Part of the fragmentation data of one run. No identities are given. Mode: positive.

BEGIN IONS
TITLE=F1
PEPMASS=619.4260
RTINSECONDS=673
131.128 391
156.045 782
175.100 869
251.815 500
331.137 999
331.222 391
344.821 391
377.021 630
380.919 434
447.006 500
497.219 434
535.181 825
617.797 565
END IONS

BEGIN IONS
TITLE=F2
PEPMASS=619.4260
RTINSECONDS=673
195.128 321
260.853 357
299.973 357
318.953 321
388.930 321
392.003 553
410.913 999
430.759 321
END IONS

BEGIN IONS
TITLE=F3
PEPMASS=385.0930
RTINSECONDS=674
132.892 399
208.109 999
216.866 466
239.095 488
251.163 510
297.026 444
317.172 422
345.234 488
345.248 932
END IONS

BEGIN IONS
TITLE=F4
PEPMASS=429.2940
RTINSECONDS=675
96.925 600
149.057 540
169.124 600
181.049 380
183.117 380
232.058 500
254.081 480
261.135 999
301.097 380
346.976 519
379.170 480
412.322 400
END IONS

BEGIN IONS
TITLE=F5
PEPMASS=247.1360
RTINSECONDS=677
79.052 35
81.069 37
91.059 46
108.057 35
109.083 39
124.088 999
124.117 35
148.081 74
148.088 163
149.081 31
149.089 118
165.112 35
165.118 109
168.094 64
172.071 71
173.119 39
191.004 35
201.036 48
227.066 116
END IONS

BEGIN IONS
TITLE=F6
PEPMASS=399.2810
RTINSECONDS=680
138.956 444
140.980 422
189.047 444
217.113 466
281.075 399
327.134 799
358.165 999
381.213 422
382.294 399
399.276 587
END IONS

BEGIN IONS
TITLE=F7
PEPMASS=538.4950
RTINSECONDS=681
80.946 92
106.092 57
121.067 73
121.101 64
131.061 64
203.067 57
208.900 67
239.138 76
245.114 76
256.262 999
256.279 236
257.272 356
284.293 57
307.253 86
309.269 70
309.286 505
310.280 154
310.303 76
318.206 57
340.898 67
367.955 57
401.286 118
414.966 64
437.304 57
439.815 57
463.314 80
529.877 89
536.534 76
END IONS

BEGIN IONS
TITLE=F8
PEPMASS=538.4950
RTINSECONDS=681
89.061 119
177.110 51
177.118 88
181.044 46
218.153 53
256.272 894
257.260 51
257.268 44
257.281 66
274.277 117
278.177 73
289.117 44
301.215 44
307.005 56
309.281 999
310.264 49
414.239 58
439.816 61
520.519 51
521.383 44
END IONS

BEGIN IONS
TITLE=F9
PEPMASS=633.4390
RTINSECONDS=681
370.973 999
385.196 819
400.443 538
453.490 922
549.182 615
549.979 512
573.151 615
589.323 871
END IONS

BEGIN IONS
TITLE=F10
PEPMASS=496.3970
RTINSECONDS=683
89.060 717
90.031 80
107.056 157
133.087 999
177.115 104
178.116 56
184.886 53
206.217 89
209.946 56
213.034 56
222.082 65
283.164 65
283.177 169
284.190 77
320.811 56
336.132 62
336.171 151
375.150 59
380.949 56
456.186 59
456.291 53
END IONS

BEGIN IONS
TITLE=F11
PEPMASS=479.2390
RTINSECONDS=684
89.058 150
133.082 105
138.123 166
156.058 664
157.063 216
177.108 100
183.075 100
184.091 111
185.108 316
195.127 316
200.039 105
205.029 144
205.150 117
206.030 128
206.043 222
263.159 117
278.061 183
281.003 117
281.141 111
317.159 366
318.138 111
318.155 726
318.171 999
320.158 100
355.153 100
364.960 166
366.142 117
367.133 247
367.147 918
368.140 105
394.331 117
419.140 166
END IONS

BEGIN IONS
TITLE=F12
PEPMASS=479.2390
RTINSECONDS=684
80.947 122
91.049 174
133.082 100
156.051 259
157.059 211
164.915 95
195.959 465
205.036 375
206.036 95
218.931 106
259.204 116
312.221 111
317.145 122
317.159 412
318.160 999
319.154 95
319.166 445
319.177 111
319.197 106
320.168 95
320.199 259
339.292 95
366.130 106
367.140 453
368.130 95
368.153 153
425.257 95
439.312 111
443.271 95
446.182 95
479.237 122
END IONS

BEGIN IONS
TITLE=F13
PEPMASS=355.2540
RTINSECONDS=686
59.061 247
80.947 196
89.065 247
164.875 819
173.079 196
187.048 999
194.088 227
198.142 258
213.873 227
227.037 185
249.086 196
254.864 391
260.730 484
271.198 206
296.241 185
324.968 206
338.223 227
END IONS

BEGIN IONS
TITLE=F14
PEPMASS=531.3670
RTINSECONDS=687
237.120 666
271.772 555
281.284 555
301.179 916
314.945 999
319.149 500
331.105 638
388.205 500
449.936 555
472.759 527
END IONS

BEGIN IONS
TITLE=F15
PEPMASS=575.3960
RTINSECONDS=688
161.016 384
195.088 500
237.002 653
268.199 461
365.166 999
387.142 461
443.137 384
459.303 346
466.972 365
470.915 365
476.942 461
485.325 365
513.016 461
567.371 807
END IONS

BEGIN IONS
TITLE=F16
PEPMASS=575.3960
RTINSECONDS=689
263.140 444
300.807 555
302.851 399
329.145 466
402.240 999
415.705 533
424.167 444
444.944 533
555.020 666
END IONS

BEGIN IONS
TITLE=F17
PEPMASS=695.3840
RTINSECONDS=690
296.077 999
468.766 605
525.090 605
542.999 545
587.194 575
590.341 666
616.544 605
677.493 545
678.481 605
END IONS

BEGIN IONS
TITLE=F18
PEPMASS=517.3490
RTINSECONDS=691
123.120 999
159.029 377
287.073 452
306.944 358
366.185 396
367.713 358
379.046 434
403.928 471
431.284 377
431.884 622
436.151 396
END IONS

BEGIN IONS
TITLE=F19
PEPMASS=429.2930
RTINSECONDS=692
103.014 473
226.942 473
267.091 473
298.883 999
328.262 526
411.319 710
END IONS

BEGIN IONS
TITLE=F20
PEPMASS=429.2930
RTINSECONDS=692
123.940 431
137.133 999
158.965 490
173.090 353
223.093 490
287.162 392
316.900 607
317.129 744
322.925 529
333.146 372
347.837 353
411.163 647
411.302 490
412.323 353
END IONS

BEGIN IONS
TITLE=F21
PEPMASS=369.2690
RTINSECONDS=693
122.955 817
123.078 454
137.059 885
151.079 999
164.082 431
166.097 568
179.107 409
194.131 545
235.128 431
237.183 454
249.150 976
250.149 568
257.184 568
292.198 545
323.121 726
END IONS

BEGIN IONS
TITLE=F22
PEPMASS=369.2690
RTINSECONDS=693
93.026 333
95.012 555
122.031 333
141.130 333
151.072 333
156.989 388
158.973 407
165.085 407
173.075 444
183.098 444
193.085 537
195.098 388
196.955 351
207.099 407
223.092 370
223.107 388
225.005 425
242.099 333
264.165 351
272.191 444
328.245 592
329.246 999
END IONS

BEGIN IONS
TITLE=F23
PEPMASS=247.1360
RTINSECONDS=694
66.036 51
79.056 43
83.059 104
92.056 41
95.082 39
107.059 43
107.082 61
124.086 999
124.093 511
125.091 39
127.017 43
148.090 104
165.117 163
189.104 37
207.034 88
231.118 59
END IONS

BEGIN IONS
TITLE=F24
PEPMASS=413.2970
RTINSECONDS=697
116.949 404
121.090 365
172.037 346
172.992 384
189.043 557
277.150 999
310.872 346
324.851 404
328.018 480
331.126 346
373.255 423
395.183 346
396.192 346
END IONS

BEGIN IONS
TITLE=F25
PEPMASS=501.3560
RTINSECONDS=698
135.079 403
235.085 346
261.051 403
288.997 346
295.167 346
295.179 346
298.954 346
358.147 538
362.034 519
376.290 999
379.780 365
END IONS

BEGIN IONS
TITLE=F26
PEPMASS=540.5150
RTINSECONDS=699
89.060 92
107.964 66
133.088 157
145.098 84
177.113 77
178.117 124
195.122 70
254.816 88
256.265 999
257.268 227
258.281 77
259.102 70
283.169 66
283.253 84
283.265 223
284.288 81
284.314 132
299.983 102
311.290 488
311.305 374
312.297 172
313.901 77
317.003 110
340.361 99
401.155 66
416.070 84
449.961 102
469.858 66
512.305 70
523.431 66
END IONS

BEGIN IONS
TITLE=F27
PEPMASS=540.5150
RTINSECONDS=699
102.094 146
133.088 115
134.090 84
140.073 119
177.114 88
203.023 115
240.155 88
256.265 999
257.267 88
261.065 97
266.142 88
266.961 102
274.279 208
283.065 106
283.254 88
283.266 129
284.287 177
284.298 358
284.309 106
300.838 93
311.295 601
342.987 111
349.888 106
360.075 84
378.958 115
459.808 88
488.252 252
493.294 84
500.128 88
514.385 102
END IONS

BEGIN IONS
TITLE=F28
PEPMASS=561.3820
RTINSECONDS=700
95.088 533
159.030 400
215.099 400
256.280 999
257.846 400
304.824 400
357.088 422
411.754 422
462.964 621
463.241 400
479.936 444
501.387 400
END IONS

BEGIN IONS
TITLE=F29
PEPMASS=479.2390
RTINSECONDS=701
118.972 49
156.051 152
156.059 177
157.060 177
157.070 216
163.117 137
184.897 110
188.037 55
206.043 123
207.034 55
243.125 66
255.001 101
271.889 55
301.131 63
317.149 49
317.159 83
318.165 999
319.167 151
319.178 199
334.251 57
366.128 49
367.119 93
367.139 220
368.117 60
368.142 55
386.127 79
END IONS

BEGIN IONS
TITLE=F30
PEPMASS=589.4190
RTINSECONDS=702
139.039 404
259.180 999
286.741 595
306.894 404
313.108 425
313.174 531
328.101 553
358.765 531
437.177 404
485.792 489
544.149 446
END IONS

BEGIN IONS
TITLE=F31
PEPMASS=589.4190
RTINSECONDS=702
125.046 833
289.143 966
323.210 699
356.114 633
443.834 666
475.950 999
497.236 600
548.311 966
END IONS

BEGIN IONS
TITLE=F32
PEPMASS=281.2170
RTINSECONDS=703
81.066 69
81.071 36
85.030 999
88.077 29
92.057 27
95.089 90
97.060 27
107.082 51
109.069 32
109.101 91
111.083 34
113.060 145
114.064 52
121.100 24
124.015 27
135.115 25
137.060 31
137.105 46
141.014 28
148.085 28
149.131 27
151.113 40
163.155 59
195.087 29
199.068 27
202.047 54
202.056 42
203.047 126
207.133 27
241.216 29
263.232 34
END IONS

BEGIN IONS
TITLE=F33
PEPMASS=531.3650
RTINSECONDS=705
123.068 220
185.089 270
195.067 300
205.081 250
231.099 190
245.042 210
256.277 340
296.937 240
326.833 240
336.964 210
345.158 200
369.119 290
406.663 190
427.064 190
473.234 260
514.267 240
529.283 180
531.362 999
END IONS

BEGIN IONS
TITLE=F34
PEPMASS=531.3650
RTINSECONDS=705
195.149 618
274.160 428
278.862 476
295.173 476
328.006 428
363.201 595
402.274 999
434.005 452
517.303 500
END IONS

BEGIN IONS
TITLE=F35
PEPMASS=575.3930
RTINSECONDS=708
276.800 422
277.122 506
291.108 450
349.152 281
361.973 436
403.074 999
459.091 267
460.275 436
493.177 394
502.260 267
575.385 942
END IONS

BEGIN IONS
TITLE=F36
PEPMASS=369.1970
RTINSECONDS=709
80.025 827
122.032 723
123.045 758
125.016 792
139.077 861
143.112 654
149.054 689
163.069 689
165.093 689
171.088 689
207.143 758
211.126 620
227.027 792
235.172 654
237.068 654
252.857 827
257.107 758
267.119 723
268.161 758
277.206 620
281.054 896
327.065 999
END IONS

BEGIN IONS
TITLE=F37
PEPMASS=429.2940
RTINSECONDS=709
80.948 367
120.090 999
122.035 428
162.959 428
266.075 551
285.100 367
286.200 367
301.151 387
367.150 489
384.149 408
389.248 428
END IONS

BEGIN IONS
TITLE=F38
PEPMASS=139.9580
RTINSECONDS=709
57.939 45
58.033 68
80.975 215
80.982 113
98.985 136
100.076 999
END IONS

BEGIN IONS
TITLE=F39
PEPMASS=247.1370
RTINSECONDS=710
93.067 27
105.065 44
107.056 27
107.061 33
121.101 35
123.030 30
124.087 999
124.096 207
124.149 48
147.093 41
148.088 195
148.097 60
149.091 33
165.108 30
165.116 41
179.222 68
193.117 44
206.138 27
207.023 30
207.034 80
219.114 27
END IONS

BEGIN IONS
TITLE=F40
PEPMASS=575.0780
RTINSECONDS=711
119.083 636
130.088 575
184.980 696
261.220 575
277.176 757
287.127 727
296.339 636
317.306 605
506.260 999
END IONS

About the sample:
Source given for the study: cover crops
Study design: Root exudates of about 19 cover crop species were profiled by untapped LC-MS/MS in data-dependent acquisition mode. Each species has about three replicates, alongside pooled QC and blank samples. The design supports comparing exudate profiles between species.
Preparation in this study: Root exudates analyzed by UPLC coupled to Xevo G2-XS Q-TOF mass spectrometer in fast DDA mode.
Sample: material: root exudate
Project: CoverCrop RootExudates LCMS/MS DDA
